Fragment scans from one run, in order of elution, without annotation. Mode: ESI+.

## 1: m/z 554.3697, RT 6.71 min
Large, above 50% of base peak: 554.3693. Small, below 15%: 128.9270, 144.0507, 172.9572, 175.0118, 176.0474, 184.8697, 186.9757, 195.0656, 254.9653, 413.2619, 414.2559, 489.3214, 510.3360, 550.6238, 551.3547, 551.6254, 552.6407.

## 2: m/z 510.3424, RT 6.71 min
Large, above 50% of base peak: 510.3434. Small, below 15%: 104.9627, 133.0605, 184.8680, 214.9502, 256.2491, 283.2536, 507.2575, 507.2912, 507.3314.

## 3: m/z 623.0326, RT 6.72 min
Large, above 50% of base peak: 540.0042, 623.0315. Medium, 15-50%: 393.9625, 413.9699, 455.9812, 475.9907, 477.9868, 558.0158. Small, below 15%: 125.9657, 167.9822, 186.9434, 267.9252, 269.9282, 287.9350, 289.9301, 290.9139, 291.9268, 329.9461, 331.9421, 333.9408, 349.9583, 351.9506, 352.9343, 353.9427, 371.9562, 373.9576, 411.9779, 415.9655, 456.9901, 457.9801, 476.9929, 494.0030, 541.0039, 559.0183, 620.4120, 620.9129.

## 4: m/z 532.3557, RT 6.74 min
Large, above 50% of base peak: 532.3546. Medium, 15-50%: 495.2967. Small, below 15%: 104.9654, 166.9856, 172.9595, 184.8676, 186.9745, 228.9668, 266.8802, 329.2298, 361.1847, 413.2592, 466.3118, 496.2972, 529.3493.

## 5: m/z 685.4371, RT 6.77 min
Large, above 50% of base peak: 685.4366. Small, below 15%: 90.9475, 184.8701, 186.9731, 200.9327, 214.9514, 254.9653, 266.8759, 268.9909, 519.2582, 683.4319.

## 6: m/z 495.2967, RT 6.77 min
Large, above 50% of base peak: 495.2964. Small, below 15%: 104.9645, 184.8705, 441.2210, 493.2243.

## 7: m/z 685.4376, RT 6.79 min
Large, above 50% of base peak: 685.4377. Small, below 15%: 104.9643, 172.9573, 228.9709, 254.9660, 266.8791, 421.1307, 519.2524, 520.2592, 683.4525.

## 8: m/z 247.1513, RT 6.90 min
Large, above 50% of base peak: 124.0608. Medium, 15-50%: 107.0318, 148.0643. Small, below 15%: 83.0293, 120.0551, 125.0643, 165.0923, 189.1011.

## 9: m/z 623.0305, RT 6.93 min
Large, above 50% of base peak: 540.0027, 623.0321. Medium, 15-50%: 393.9629, 413.9727, 455.9844, 475.9868, 477.9869, 558.0153. Small, below 15%: 125.9659, 184.8683, 214.9512, 228.9669, 245.9222, 254.9662, 269.9245, 271.9276, 274.9205, 287.9359, 289.9315, 290.9201, 291.9312, 292.9104, 311.9392, 329.9499, 331.9449, 349.9562, 351.9513, 353.9454, 373.9538, 395.9567, 415.9670, 457.9803, 478.9849, 541.0108, 559.0214, 620.4133.

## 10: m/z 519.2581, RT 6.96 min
Large, above 50% of base peak: 519.2587. Small, below 15%: 104.9635, 166.9882, 175.0147, 176.0436, 176.9973, 184.8687, 186.9752, 235.0313, 517.3669, 517.4572.

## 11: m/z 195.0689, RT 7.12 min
Large, above 50% of base peak: 138.0419. Medium, 15-50%: 110.0439, 195.0677. Small, below 15%: 69.0107, 70.0320, 83.0291, 109.0127, 111.0275, 123.0165, 139.0420, 154.0496.

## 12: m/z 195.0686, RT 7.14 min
Large, above 50% of base peak: 138.0417. Medium, 15-50%: 110.0445, 195.0695. Small, below 15%: 83.0282, 109.0111, 123.0166, 139.0421.

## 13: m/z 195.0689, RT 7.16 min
Large, above 50% of base peak: 138.0420. Medium, 15-50%: 110.0439, 195.0683. Small, below 15%: 69.0105, 83.0290, 97.0100, 98.0310, 109.0118, 111.0273, 123.0158.

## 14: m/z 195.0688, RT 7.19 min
Large, above 50% of base peak: 138.0419. Medium, 15-50%: 110.0440, 123.0165, 195.0686. Small, below 15%: 70.0314, 83.0301, 109.0118.

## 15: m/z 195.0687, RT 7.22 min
Large, above 50% of base peak: 138.0418. Medium, 15-50%: 110.0433, 123.0169, 195.0677. Small, below 15%: 69.0111, 81.0122, 83.0297, 109.0119, 111.0452, 139.0437.

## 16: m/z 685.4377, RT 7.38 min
Large, above 50% of base peak: 685.4368. Small, below 15%: 104.9647, 172.9581, 184.8701, 186.9762, 214.9517, 519.2555, 683.4409.

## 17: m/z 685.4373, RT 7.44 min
Large, above 50% of base peak: 685.4369. Small, below 15%: 90.9463, 104.9645, 172.9559, 186.9763, 214.9541, 519.2512, 520.2658, 683.4142.

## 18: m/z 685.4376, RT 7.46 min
Large, above 50% of base peak: 685.4368. Small, below 15%: 104.9630, 172.9583, 175.0147, 186.9762, 214.9508, 228.9667, 254.9657, 519.2604, 520.2682.

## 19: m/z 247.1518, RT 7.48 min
Large, above 50% of base peak: 124.0614. Medium, 15-50%: 148.0636. Small, below 15%: 107.0313, 125.0634, 165.0931.

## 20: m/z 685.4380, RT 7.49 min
Large, above 50% of base peak: 685.4374. Small, below 15%: 104.9627, 176.0445, 186.9760, 254.9676, 519.2599.

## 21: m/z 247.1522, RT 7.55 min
Large, above 50% of base peak: 124.0610. Medium, 15-50%: 148.0641. Small, below 15%: 83.0287, 107.0323, 125.0648, 149.0687, 165.0916.

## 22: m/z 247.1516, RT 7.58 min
Large, above 50% of base peak: 124.0613. Medium, 15-50%: 148.0631. Small, below 15%: 104.9993, 107.0327, 125.0630, 149.0641, 165.0926, 189.0942.

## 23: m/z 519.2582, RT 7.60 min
Large, above 50% of base peak: 519.2593. Small, below 15%: 104.9642, 123.0912, 132.9608, 162.9768, 172.9574, 176.0467, 184.8702, 186.9763, 193.0637, 195.0797, 228.9707, 517.3055, 517.3642, 517.4626.

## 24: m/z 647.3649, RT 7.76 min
Large, above 50% of base peak: 647.3652. Small, below 15%: 90.9464, 104.9641, 107.9398, 134.9798, 158.9402, 166.9857, 172.9580, 176.0470, 184.8687, 186.9757, 214.9516, 228.9687, 240.9594, 254.9688, 268.9493, 323.1434, 608.4176, 609.4193, 644.5074, 644.6155, 645.5516.

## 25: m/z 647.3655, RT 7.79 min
Large, above 50% of base peak: 647.3657. Small, below 15%: 104.9667, 172.9600, 175.0120, 176.0460, 184.8685, 186.9764, 200.9359, 214.9520, 228.9671, 240.9520, 254.9723, 585.5015, 608.4210, 609.4322, 644.5375, 645.3440, 645.4886, 645.5566.

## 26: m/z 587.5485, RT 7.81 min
Large, above 50% of base peak: 587.5482. Medium, 15-50%: 519.2585. Small, below 15%: 71.9496, 90.9462, 104.9649, 172.9574, 175.0146, 176.0454, 184.8688, 186.9737, 214.9473, 254.9661, 437.1916, 474.3126, 520.2605, 521.2620, 584.8229, 585.4394, 585.5385.

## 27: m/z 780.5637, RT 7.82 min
Large, above 50% of base peak: 780.5635. Medium, 15-50%: 524.3134. Small, below 15%: 116.1175, 126.0294, 138.0300, 145.0466, 168.0457, 172.9623, 174.9315, 204.0694, 226.0532, 228.9700, 240.9518, 244.0666, 254.9635, 497.2708, 510.3027, 512.6736, 519.2580, 525.3197, 538.3335, 539.3325, 647.3640, 777.5398, 777.5984.

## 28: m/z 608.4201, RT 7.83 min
Large, above 50% of base peak: 608.4210. Small, below 15%: 90.9473, 104.9632, 132.9598, 148.9020, 158.9428, 172.9594, 175.0135, 176.0429, 184.8701, 186.9737, 193.0663, 214.9500, 226.9372, 228.9655, 240.9522, 254.9691, 309.1628, 605.4329, 606.3165, 606.3918.

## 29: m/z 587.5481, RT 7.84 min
Large, above 50% of base peak: 587.5479. Medium, 15-50%: 519.2573. Small, below 15%: 104.9641, 172.9597, 176.0457, 176.9960, 186.9729, 214.9529, 228.9664, 240.9538, 254.9682, 301.2054, 474.3102, 475.3033, 520.2614, 521.2656, 585.4460, 585.5342.

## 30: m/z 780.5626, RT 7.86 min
Large, above 50% of base peak: 780.5635. Medium, 15-50%: 524.3168. Small, below 15%: 104.9617, 116.1154, 126.0288, 138.0287, 144.0410, 172.9569, 175.0151, 176.0468, 186.0529, 186.9778, 204.0719, 214.9526, 226.0572, 226.9359, 240.9469, 244.0593, 254.9698, 268.9881, 284.0983, 525.3235, 538.3305, 539.3387, 559.5198, 612.4063, 647.3575.

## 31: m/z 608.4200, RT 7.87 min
Large, above 50% of base peak: 608.4194. Small, below 15%: 90.9467, 104.9640, 148.9581, 158.9411, 166.9849, 172.9571, 175.0125, 184.8689, 186.9756, 214.9505, 228.9679, 240.9477, 251.1130, 254.9671, 265.0915, 545.4426, 605.3771, 605.4304, 606.3192, 606.4525.

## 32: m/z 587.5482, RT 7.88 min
Large, above 50% of base peak: 587.5477. Medium, 15-50%: 519.2594. Small, below 15%: 104.9640, 132.9603, 134.9776, 158.9401, 172.9574, 175.0130, 176.0466, 184.8668, 186.9781, 218.0598, 240.9484, 371.1602, 418.2468, 474.3149, 520.2626, 585.4493, 585.5320.

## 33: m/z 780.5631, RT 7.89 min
Large, above 50% of base peak: 780.5620. Medium, 15-50%: 524.3188. Small, below 15%: 64.9451, 90.9460, 104.9648, 116.1165, 132.9618, 138.0304, 168.0424, 172.9568, 176.0493, 186.0596, 186.9750, 214.9485, 226.0526, 240.9508, 254.9703, 268.9812, 525.3155, 538.3334, 539.3348, 777.4202, 777.5332, 778.6074.

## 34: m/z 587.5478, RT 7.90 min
Large, above 50% of base peak: 587.5459. Medium, 15-50%: 519.2570. Small, below 15%: 81.0398, 104.9640, 172.9588, 175.0141, 176.0433, 184.8697, 186.9780, 200.9329, 203.0444, 214.9480, 228.9635, 437.1837, 474.3102, 514.4636, 520.2639, 521.2646, 584.3195, 585.4418, 585.5196.

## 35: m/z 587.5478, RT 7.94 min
Large, above 50% of base peak: 587.5471. Medium, 15-50%: 519.2593. Small, below 15%: 90.9457, 104.9628, 148.9063, 156.9666, 158.9425, 166.9872, 172.9589, 175.0127, 176.0450, 176.9972, 184.8673, 186.9764, 218.0576, 240.9543, 371.1472, 514.4506, 520.2640, 521.2634, 585.4438, 585.5225.

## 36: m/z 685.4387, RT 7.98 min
Large, above 50% of base peak: 685.4382. Small, below 15%: 254.9696, 519.2586.

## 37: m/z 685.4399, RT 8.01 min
Large, above 50% of base peak: 685.4387. Small, below 15%: 240.9518, 519.2609.

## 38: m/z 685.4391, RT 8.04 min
Large, above 50% of base peak: 685.4395. Small, below 15%: 104.9645, 172.9586, 186.9761, 254.9674, 519.2603, 683.6331.

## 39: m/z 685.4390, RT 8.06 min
Large, above 50% of base peak: 685.4386. Small, below 15%: 519.2576.

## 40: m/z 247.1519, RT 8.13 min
Large, above 50% of base peak: 124.0608. Medium, 15-50%: 148.0631. Small, below 15%: 107.0324, 165.0932, 176.9958, 189.0972.

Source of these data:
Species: Paenibacillus
MS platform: impact HD
Treatment: coffee extract
Medium: Nutrient Broth
Material: bacterial culture extract
Time: 48 h
Dataset: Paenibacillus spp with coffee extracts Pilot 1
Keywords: Paenibacillus, Coffee
